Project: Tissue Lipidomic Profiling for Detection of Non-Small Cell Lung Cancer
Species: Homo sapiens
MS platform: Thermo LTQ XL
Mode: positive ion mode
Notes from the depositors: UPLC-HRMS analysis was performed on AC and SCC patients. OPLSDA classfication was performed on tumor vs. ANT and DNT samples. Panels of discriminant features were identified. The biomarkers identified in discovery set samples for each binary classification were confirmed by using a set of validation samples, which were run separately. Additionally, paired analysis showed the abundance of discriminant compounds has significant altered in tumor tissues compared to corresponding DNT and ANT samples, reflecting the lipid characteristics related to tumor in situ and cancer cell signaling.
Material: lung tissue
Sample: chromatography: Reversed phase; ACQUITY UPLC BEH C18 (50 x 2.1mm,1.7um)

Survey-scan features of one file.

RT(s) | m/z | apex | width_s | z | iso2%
302 | 721.5722 | 3.1e7 | 9 | 1 | 12
303 | 902.5589 | 1.2e7 | 16 | - | -
303 | 856.5694 | 9.2e6 | 7 | 1 | -
305 | 782.5568 | 1.1e9 | 14 | 1 | 14
309 | 804.5395 | 5.5e6 | 23 | - | -
310 | 715.5641 | 9.4e6 | 14 | 1 | -
310 | 786.5683 | 7.1e6 | 7 | - | -
310 | 788.5324 | 6.8e6 | 13 | - | -
310 | 549.4791 | 6.2e6 | 10 | - | -
311 | 824.5681 | 1.0e7 | 12 | 1 | -
311 | 834.5794 | 9.0e6 | 6 | - | -
312 | 768.5423 | 3.4e7 | 10 | 1 | 12
312 | 719.5303 | 1.1e7 | 16 | 1 | -
312 | 765.5149 | 5.5e6 | 24 | - | -
315 | 718.5280 | 3.1e7 | 17 | - | -
315 | 764.5116 | 1.3e7 | 13 | - | -
315 | 814.5486 | 6.8e6 | 17 | - | -
317 | 794.5591 | 7.6e6 | 23 | - | -
317 | 740.5493 | 7.1e6 | 14 | 1 | -
318 | 719.5606 | 4.8e7 | 12 | 1 | -
319 | 766.5632 | 9.0e6 | 30 | 1 | -
320 | 607.3835 | 7.1e6 | 12 | - | -
321 | 103.1107 | 5.8e6 | 13 | - | -
324 | 760.5026 | 6.9e6 | 15 | 1 | -
325 | 744.5446 | 4.9e7 | 16 | 1 | 14
325 | 536.1591 | 8.1e6 | 13 | - | -
326 | 790.5639 | 1.3e7 | 11 | 1 | -
326 | 810.5810 | 8.9e6 | 20 | - | -
327 | 575.4964 | 1.9e7 | 18 | 1 | -
328 | 384.3420 | 5.7e6 | 20 | - | -
329 | 806.5595 | 3.3e8 | 15 | 1 | 25
329 | 764.5505 | 1.8e7 | 15 | 1 | -
329 | 586.4313 | 1.3e7 | 12 | 1 | -
329 | 778.5282 | 7.0e6 | 16 | - | -
331 | 544.4508 | 1.5e8 | 12 | 1 | 9
331 | 740.5134 | 1.6e7 | 15 | 1 | -
331 | 355.2798 | 1.4e7 | 12 | 1 | -
333 | 832.5747 | 5.5e7 | 12 | 1 | 17
333 | 601.5115 | 2.1e7 | 12 | 1 | -
333 | 858.5901 | 1.4e7 | 9 | 1 | -
333 | 790.5511 | 1.2e7 | 7 | - | -
333 | 549.4060 | 1.0e7 | 10 | 1 | -
333 | 313.2697 | 6.8e6 | 17 | - | -
334 | 792.5805 | 2.7e7 | 9 | 1 | -
334 | 770.5594 | 2.3e7 | 12 | 1 | -
340 | 339.2846 | 2.8e7 | 19 | 1 | -
340 | 725.5466 | 7.0e6 | 5 | - | -
342 | 706.5275 | 3.0e8 | 16 | 1 | 12
345 | 703.5645 | 1.4e9 | 19 | 1 | 10
345 | 184.0704 | 4.0e7 | 43 | 1 | -
347 | 703.6288 | 7.4e6 | 11 | - | -
350 | 536.4955 | 8.5e6 | 19 | - | -
352 | 518.4851 | 7.9e6 | 20 | - | -
355 | 782.5569 | 7.7e8 | 16 | 1 | -
355 | 729.5786 | 1.9e7 | 19 | - | -
355 | 765.5135 | 6.9e6 | 7 | - | -
357 | 748.5159 | 8.8e6 | 20 | 1 | -
357 | 862.6111 | 6.3e6 | 26 | - | -
361 | 808.5718 | 2.0e8 | 14 | 1 | 15
361 | 764.5090 | 1.2e7 | 16 | - | -
362 | 732.5419 | 4.5e8 | 19 | 1 | 11
363 | 790.5617 | 1.2e7 | 10 | 1 | -
363 | 730.5825 | 9.8e6 | 17 | - | -
363 | 790.5261 | 6.6e6 | 9 | - | -
364 | 540.5265 | 1.0e7 | 20 | - | -
365 | 722.5005 | 7.3e6 | 15 | - | -
368 | 836.5297 | 2.3e7 | 14 | 1 | 15
368 | 834.5863 | 1.5e7 | 14 | 1 | -
370 | 758.5572 | 1.5e9 | 24 | 1 | 13
374 | 758.6280 | 1.0e7 | 17 | 1 | -
374 | 758.6138 | 9.6e6 | 16 | - | -
375 | 762.5686 | 6.0e6 | 17 | - | -
377 | 700.5604 | 5.7e6 | 19 | - | -
378 | 784.5726 | 4.5e8 | 38 | 1 | 15
378 | 758.4859 | 6.7e6 | 15 | - | -
383 | 627.5250 | 4.7e7 | 34 | 1 | -
383 | 904.5767 | 3.6e7 | 31 | - | -
386 | 705.5792 | 1.5e8 | 22 | 1 | 12
386 | 905.5799 | 1.7e7 | 22 | 1 | -
386 | 551.4949 | 1.1e7 | 14 | 1 | -
386 | 818.5929 | 8.8e6 | 13 | - | -
386 | 629.5314 | 6.4e6 | 28 | - | -
387 | 740.5100 | 3.8e7 | 20 | 1 | -
390 | 887.5505 | 1.3e7 | 31 | 1 | -
392 | 766.5263 | 2.9e7 | 20 | 1 | 26
393 | 577.5103 | 3.5e7 | 39 | 1 | 11
397 | 766.5628 | 2.9e8 | 20 | 1 | -
397 | 720.5426 | 7.0e7 | 20 | 1 | 13
397 | 812.5312 | 4.1e7 | 43 | - | -
398 | 718.5835 | 1.6e7 | 17 | - | -
400 | 792.5791 | 5.4e7 | 17 | 1 | -
400 | 838.5456 | 9.7e6 | 14 | 1 | -
401 | 748.5160 | 5.2e7 | 23 | 1 | -
401 | 717.5794 | 3.8e7 | 22 | - | -
401 | 813.5343 | 2.2e7 | 43 | - | -
401 | 762.5159 | 1.4e7 | 44 | - | -
405 | 717.5498 | 6.2e6 | 29 | - | -
406 | 746.5577 | 5.3e7 | 28 | - | -
406 | 796.5714 | 3.3e7 | 13 | 1 | -
406 | 692.5490 | 8.2e6 | 13 | - | -
407 | 603.5254 | 3.7e7 | 38 | - | -
407 | 774.5310 | 1.1e7 | 22 | - | -
407 | 775.5357 | 1.0e7 | 35 | - | -
408 | 716.5114 | 5.8e7 | 28 | 1 | 13
410 | 747.5611 | 2.6e7 | 23 | 1 | -
410 | 716.5474 | 1.6e7 | 16 | - | -
411 | 880.5773 | 8.0e6 | 28 | - | -
414 | 604.5287 | 1.8e7 | 37 | - | -
414 | 612.1733 | 7.0e6 | 17 | - | -
415 | 768.5782 | 3.5e8 | 22 | 1 | -
418 | 794.5934 | 3.2e8 | 21 | 1 | 14
419 | 742.5263 | 7.6e7 | 28 | 1 | 13
419 | 611.1754 | 1.1e7 | 14 | - | -
419 | 776.5411 | 6.0e6 | 51 | - | -
420 | 742.5629 | 1.3e8 | 21 | 1 | -
420 | 610.1748 | 1.7e7 | 17 | - | -
420 | 763.5192 | 7.0e6 | 49 | - | -
423 | 788.5310 | 6.3e7 | 30 | 1 | -
425 | 718.5603 | 1.8e7 | 28 | 1 | -
425 | 572.4796 | 1.3e7 | 16 | 1 | -
427 | 810.5875 | 1.4e8 | 21 | 1 | 14
427 | 772.5722 | 8.0e7 | 21 | 1 | 15
427 | 790.5369 | 1.1e7 | 18 | - | -
428 | 834.5872 | 5.6e7 | 20 | 1 | -
428 | 820.6081 | 1.2e7 | 24 | 1 | -
429 | 798.5853 | 7.5e6 | 31 | 1 | -
431 | 813.5972 | 6.2e6 | 13 | - | -
433 | 780.5776 | 8.4e6 | 14 | - | -
434 | 836.6012 | 2.7e7 | 17 | 1 | -
436 | 744.5778 | 1.8e8 | 15 | 1 | 12
437 | 723.4987 | 1.3e7 | 12 | - | -
438 | 680.4687 | 1.5e8 | 12 | 1 | 12
440 | 663.4424 | 4.7e8 | 12 | 1 | 12
440 | 770.5923 | 1.0e8 | 14 | 1 | 10
440 | 327.0725 | 1.4e7 | 10 | 1 | -
441 | 747.5890 | 6.6e6 | 20 | - | -
442 | 724.5156 | 4.0e8 | 20 | 1 | 13
444 | 750.5306 | 1.1e8 | 22 | 1 | 13
444 | 538.5108 | 8.2e7 | 10 | 1 | 7
445 | 520.5005 | 7.4e7 | 10 | 1 | 9
448 | 738.5698 | 6.5e6 | 24 | - | -
451 | 734.5577 | 1.4e9 | 22 | 1 | -
455 | 736.5638 | 1.7e8 | 22 | 1 | -
457 | 184.0703 | 3.0e7 | 112 | - | -
460 | 815.5495 | 9.0e6 | 20 | - | -
461 | 731.5943 | 7.3e7 | 35 | 1 | 15
464 | 760.5729 | 9.4e8 | 35 | 1 | 13
464 | 814.5460 | 1.6e7 | 26 | - | -
467 | 810.5875 | 2.4e8 | 33 | - | -
468 | 792.5408 | 9.2e6 | 15 | - | -
469 | 836.6034 | 1.1e7 | 22 | - | -
469 | 783.6252 | 5.6e6 | 41 | - | -
471 | 811.5908 | 1.3e8 | 31 | - | -
473 | 700.5159 | 1.5e7 | 28 | 1 | -
475 | 757.6098 | 1.6e7 | 20 | 1 | -
481 | 840.5614 | 2.2e7 | 35 | - | -
487 | 787.5915 | 4.8e8 | 31 | 1 | -
491 | 786.5883 | 9.5e8 | 31 | - | -
492 | 789.5971 | 2.8e7 | 29 | - | -
492 | 727.5342 | 7.2e6 | 37 | - | -
496 | 739.5344 | 1.2e7 | 20 | - | -
496 | 540.5265 | 1.0e7 | 15 | 1 | -
498 | 809.6401 | 1.1e7 | 24 | 1 | -
499 | 738.5317 | 2.5e7 | 24 | - | -
499 | 841.5645 | 1.2e7 | 33 | - | -
499 | 882.5923 | 9.5e6 | 15 | - | -
499 | 794.5563 | 5.6e6 | 15 | - | -
501 | 664.4467 | 9.0e6 | 27 | - | -
504 | 796.6087 | 3.4e7 | 25 | 1 | 21
504 | 733.6104 | 2.1e7 | 31 | - | -
505 | 822.6242 | 1.7e7 | 25 | 1 | -
506 | 703.5645 | 1.6e7 | 90 | 1 | -
507 | 768.5421 | 1.7e8 | 27 | 1 | -
509 | 734.6132 | 1.0e7 | 30 | - | -
512 | 718.5273 | 5.7e7 | 29 | 1 | 16
512 | 770.5490 | 2.3e7 | 26 | 1 | -
513 | 719.5671 | 6.8e7 | 26 | - | -
513 | 606.5446 | 1.4e7 | 28 | - | -
517 | 718.5638 | 1.5e8 | 24 | - | -
517 | 605.5412 | 2.8e7 | 33 | - | -
518 | 837.6074 | 6.1e6 | 26 | - | -
520 | 744.5792 | 8.5e7 | 22 | - | -
521 | 748.5739 | 6.1e7 | 23 | 1 | -
521 | 794.5951 | 4.2e7 | 25 | 1 | -
521 | 820.6088 | 6.7e6 | 40 | - | -
524 | 745.5823 | 3.8e7 | 22 | - | -
525 | 812.6042 | 1.3e8 | 24 | 1 | 16
525 | 684.1930 | 1.4e7 | 20 | - | -
525 | 685.1936 | 1.0e7 | 16 | 1 | -
525 | 750.5808 | 8.3e6 | 17 | - | -
526 | 790.5475 | 1.7e8 | 57 | 1 | 15
527 | 777.5509 | 1.5e7 | 32 | - | -
531 | 745.6121 | 1.0e7 | 24 | - | -
532 | 776.5474 | 2.6e7 | 35 | - | -
533 | 774.5888 | 5.3e7 | 32 | 1 | -
534 | 634.5311 | 7.2e6 | 33 | - | -
535 | 744.5427 | 1.1e8 | 35 | - | -
535 | 746.5495 | 1.2e7 | 13 | - | -
536 | 721.5828 | 8.8e7 | 35 | - | -
537 | 776.5956 | 7.2e6 | 31 | - | -
537 | 793.5563 | 6.0e6 | 52 | - | -
541 | 720.5794 | 1.8e8 | 35 | - | -
541 | 722.5858 | 2.4e7 | 30 | 1 | -
543 | 746.5946 | 2.7e8 | 33 | 1 | 11
543 | 796.6094 | 1.2e8 | 28 | - | -
543 | 886.6550 | 6.7e7 | 29 | 1 | -
543 | 745.5460 | 4.8e7 | 35 | 1 | -
543 | 798.6179 | 1.8e7 | 37 | - | -
544 | 816.5626 | 9.4e6 | 53 | - | -
546 | 829.6661 | 9.8e6 | 24 | - | -
548 | 797.6125 | 6.1e7 | 28 | - | -
551 | 749.6051 | 5.7e6 | 39 | - | -
552 | 770.5940 | 1.9e7 | 29 | - | -
552 | 848.6402 | 9.2e6 | 17 | - | -
554 | 888.6615 | 1.3e7 | 28 | - | -
554 | 782.5576 | 7.5e6 | 35 | - | -
554 | 660.5463 | 6.1e6 | 32 | - | -
556 | 780.5743 | 5.9e6 | 52 | - | -
557 | 800.6040 | 1.1e7 | 22 | 1 | -
558 | 849.6433 | 5.6e6 | 14 | - | -
559 | 771.5969 | 9.5e6 | 25 | - | -
561 | 759.5619 | 9.4e6 | 30 | - | -
561 | 746.5503 | 7.4e6 | 9 | - | -
562 | 838.6198 | 6.2e7 | 20 | 1 | 16
563 | 794.5577 | 1.1e7 | 15 | - | -
565 | 338.3367 | 8.2e6 | 29 | - | -
567 | 676.5180 | 7.4e6 | 27 | - | -
570 | 772.6103 | 7.2e7 | 43 | 1 | -
570 | 770.5580 | 2.6e7 | 34 | 1 | -
570 | 610.5325 | 7.1e6 | 21 | - | -
573 | 778.5636 | 2.4e7 | 39 | - | -
574 | 752.5486 | 3.8e8 | 33 | 1 | 15
579 | 702.5336 | 1.6e8 | 28 | 1 | 11
579 | 636.5478 | 8.4e6 | 20 | - | -
580 | 732.5438 | 7.3e6 | 36 | - | -
581 | 824.6404 | 5.6e6 | 21 | - | -
582 | 779.5665 | 1.1e7 | 58 | - | -
586 | 548.5327 | 8.9e6 | 18 | - | -
589 | 566.5430 | 1.4e7 | 14 | 1 | -
592 | 762.5896 | 4.8e8 | 18 | 1 | 13
598 | 759.6262 | 1.9e8 | 42 | 1 | 14
599 | 728.5483 | 4.2e7 | 56 | 1 | -
603 | 788.6049 | 7.7e8 | 46 | 1 | 15
608 | 791.6134 | 2.3e7 | 41 | - | -
608 | 814.6654 | 1.0e7 | 45 | - | -
613 | 811.6569 | 2.9e8 | 51 | - | -
613 | 796.5733 | 3.0e7 | 43 | 1 | -
619 | 184.0707 | 2.5e7 | 62 | - | -
619 | 816.6267 | 8.0e6 | 43 | - | -
621 | 787.6493 | 1.5e7 | 58 | - | -
621 | 779.5666 | 1.3e7 | 28 | - | -
623 | 812.6603 | 1.5e8 | 56 | - | -
623 | 730.5614 | 6.8e6 | 32 | - | -
624 | 785.6419 | 9.0e7 | 50 | 1 | -
625 | 124.9981 | 6.0e6 | 22 | - | -
626 | 815.6238 | 2.0e7 | 47 | - | -
626 | 771.5613 | 5.7e6 | 34 | - | -
629 | 755.5670 | 1.4e7 | 49 | - | -
629 | 774.5882 | 5.6e6 | 71 | - | -
631 | 814.6206 | 4.3e7 | 44 | - | -
633 | 784.5734 | 6.8e6 | 34 | - | -
635 | 778.5636 | 2.0e7 | 39 | - | -
635 | 720.5445 | 6.2e6 | 46 | - | -
643 | 766.5641 | 7.5e6 | 20 | - | -
643 | 731.5964 | 5.8e6 | 47 | - | -
644 | 837.6725 | 7.8e6 | 32 | - | -
644 | 686.5631 | 6.3e6 | 12 | - | -
645 | 606.5461 | 6.8e6 | 42 | - | -
646 | 794.5940 | 5.8e6 | 23 | - | -
649 | 716.5490 | 1.0e7 | 25 | 1 | -
651 | 746.5602 | 2.8e8 | 32 | 1 | 12
651 | 605.5423 | 1.3e7 | 40 | - | -
655 | 824.6418 | 2.7e7 | 28 | - | -
655 | 840.6353 | 8.0e6 | 15 | - | -
658 | 825.6446 | 2.0e7 | 16 | 1 | -
658 | 845.5987 | 1.4e7 | 25 | - | -
659 | 762.6437 | 1.5e7 | 26 | 1 | -
662 | 844.5956 | 2.2e7 | 40 | - | -
663 | 761.6426 | 3.3e7 | 26 | - | -
664 | 772.5742 | 1.1e7 | 56 | - | -
665 | 800.6633 | 3.8e7 | 51 | - | -
666 | 846.6016 | 5.5e6 | 15 | - | -
667 | 819.5838 | 1.5e7 | 29 | 1 | -
669 | 813.6729 | 5.2e7 | 38 | 1 | 15
669 | 747.5985 | 1.4e7 | 66 | - | -
670 | 776.6052 | 8.6e6 | 27 | - | -
670 | 773.5776 | 6.7e6 | 34 | - | -
671 | 772.6114 | 2.4e7 | 38 | 1 | -
672 | 818.5801 | 2.7e7 | 38 | - | -
676 | 780.5803 | 8.9e7 | 44 | 1 | -
676 | 831.6844 | 6.3e7 | 38 | 1 | 16
676 | 774.6487 | 1.7e7 | 16 | 1 | -
682 | 773.6439 | 4.2e7 | 33 | - | -
683 | 826.6774 | 7.2e6 | 25 | - | -
684 | 805.6690 | 1.3e7 | 16 | - | -
685 | 802.6215 | 8.8e6 | 36 | 1 | -
686 | 758.2121 | 2.3e7 | 21 | - | -
686 | 759.2127 | 1.8e7 | 20 | 1 | 37
687 | 825.6770 | 1.2e7 | 28 | - | -
689 | 801.6657 | 1.1e7 | 48 | - | -
691 | 850.6576 | 1.9e7 | 35 | - | -
693 | 748.6119 | 1.1e8 | 33 | 1 | -
694 | 799.6589 | 6.6e7 | 60 | - | -
694 | 851.6609 | 9.4e6 | 31 | - | -
698 | 750.6185 | 1.6e7 | 38 | - | -
700 | 774.6253 | 6.1e7 | 31 | - | -
703 | 668.5223 | 8.6e6 | 32 | - | -
704 | 662.5631 | 1.7e8 | 24 | - | -
705 | 341.3008 | 1.9e7 | 24 | 1 | -
705 | 830.6719 | 1.2e7 | 30 | - | -
706 | 782.5930 | 2.0e7 | 35 | - | -
706 | 667.5191 | 1.4e7 | 40 | - | -
707 | 663.5664 | 7.6e7 | 27 | 1 | 6
707 | 612.5488 | 6.9e6 | 25 | - | -
707 | 688.5783 | 6.5e6 | 12 | - | -
709 | 824.6424 | 3.5e7 | 34 | 1 | -
709 | 829.6690 | 2.2e7 | 41 | - | -
709 | 645.5368 | 1.1e7 | 31 | 1 | -
710 | 775.6296 | 3.3e7 | 32 | 1 | -
711 | 876.6735 | 2.3e7 | 28 | 1 | -
713 | 783.5985 | 8.3e6 | 30 | - | -
715 | 803.6538 | 7.3e6 | 26 | - | -
715 | 384.3427 | 7.3e6 | 45 | - | -
723 | 826.6568 | 1.5e7 | 30 | - | -
723 | 878.6786 | 5.6e6 | 25 | - | -
725 | 704.5509 | 1.1e7 | 32 | - | -
728 | 827.6616 | 9.1e6 | 22 | - | -
728 | 806.5962 | 8.0e6 | 32 | - | -
729 | 732.5729 | 1.3e7 | 25 | - | -
729 | 647.5696 | 7.7e6 | 19 | - | -
729 | 339.2858 | 5.6e6 | 17 | - | -
731 | 338.3378 | 1.6e7 | 59 | - | -
732 | 369.3475 | 1.1e7 | 30 | - | -
734 | 730.5664 | 1.2e8 | 26 | 1 | -
735 | 800.6410 | 1.9e7 | 19 | 1 | -
738 | 756.5809 | 1.1e7 | 26 | - | -
739 | 698.6004 | 7.2e6 | 25 | 1 | -
741 | 852.6741 | 1.0e7 | 13 | - | -
742 | 638.5641 | 1.6e7 | 15 | 1 | -
744 | 853.6772 | 7.3e6 | 19 | - | -
749 | 835.6552 | 7.3e6 | 21 | 1 | -
752 | 813.6737 | 1.1e9 | 63 | 1 | -
754 | 817.6852 | 5.6e6 | 44 | - | -
756 | 813.5947 | 5.9e6 | 10 | - | -
756 | 813.7532 | 5.8e6 | 32 | - | -
763 | 972.7210 | 6.0e6 | 27 | - | -
765 | 790.6215 | 1.7e7 | 33 | 1 | -
770 | 594.5748 | 6.3e6 | 25 | - | -
772 | 816.6368 | 1.1e7 | 51 | 1 | -
773 | 788.6615 | 2.3e8 | 45 | - | -
774 | 840.6918 | 1.4e7 | 38 | - | -
779 | 787.6582 | 4.5e8 | 45 | - | -
781 | 629.5982 | 8.8e6 | 26 | - | -
790 | 620.5899 | 1.0e7 | 27 | - | -
791 | 646.6047 | 2.7e7 | 34 | 1 | -
792 | 839.6887 | 2.3e7 | 41 | - | -
795 | 293.2073 | 8.3e6 | 16 | - | -
797 | 628.5943 | 1.7e7 | 29 | - | -
797 | 602.5790 | 6.8e6 | 22 | 1 | -
800 | 810.6711 | 1.3e7 | 11 | - | -
800 | 800.6051 | 7.6e6 | 16 | - | -
801 | 782.5939 | 8.6e6 | 20 | 1 | -
804 | 369.3468 | 2.8e7 | 31 | 1 | -
804 | 698.5992 | 1.4e7 | 12 | 1 | -
804 | 774.5899 | 1.2e7 | 14 | 1 | -
804 | 662.5627 | 8.8e6 | 20 | 1 | -
805 | 815.6858 | 2.1e8 | 14 | 1 | 13
805 | 784.6549 | 1.0e7 | 10 | 1 | -
805 | 824.6045 | 7.1e6 | 14 | - | -
805 | 753.5522 | 6.5e6 | 26 | - | -
806 | 872.6251 | 1.6e7 | 10 | - | -
806 | 690.5932 | 7.6e6 | 8 | 1 | -
806 | 766.6448 | 6.7e6 | 16 | 1 | -
807 | 789.6666 | 9.6e7 | 50 | 1 | 15
807 | 846.6104 | 6.8e7 | 15 | 1 | 19
807 | 762.5900 | 1.2e7 | 33 | - | -
807 | 876.6708 | 7.2e6 | 7 | - | -
807 | 926.7311 | 6.8e6 | 16 | - | -
808 | 827.6892 | 6.3e7 | 15 | 1 | 18
808 | 752.5488 | 1.0e7 | 38 | - | -
808 | 746.5946 | 6.0e6 | 46 | - | -
808 | 759.6278 | 5.6e6 | 45 | - | -
810 | 792.6600 | 6.6e6 | 16 | - | -
810 | 812.6615 | 5.7e6 | 29 | - | -
812 | 801.6738 | 3.9e8 | 11 | 1 | 13
812 | 833.6992 | 2.2e7 | 11 | 1 | -
812 | 763.5933 | 6.7e6 | 31 | - | -
813 | 878.6880 | 3.3e7 | 12 | 1 | 15
813 | 832.2295 | 1.1e7 | 10 | 1 | 65
814 | 776.6420 | 1.7e7 | 11 | 1 | -
815 | 634.6055 | 9.5e6 | 14 | - | -
817 | 852.6728 | 3.3e7 | 10 | 1 | -
817 | 696.5830 | 1.0e7 | 17 | 1 | -
818 | 854.6874 | 2.8e7 | 11 | 1 | 18
818 | 831.6842 | 1.5e7 | 11 | 1 | -
818 | 640.5799 | 9.2e6 | 9 | 1 | -
821 | 758.5958 | 1.7e7 | 10 | 1 | -
821 | 808.6111 | 1.1e7 | 8 | 1 | -
821 | 811.6583 | 1.1e7 | 32 | - | -
821 | 784.6114 | 9.8e6 | 9 | 1 | -
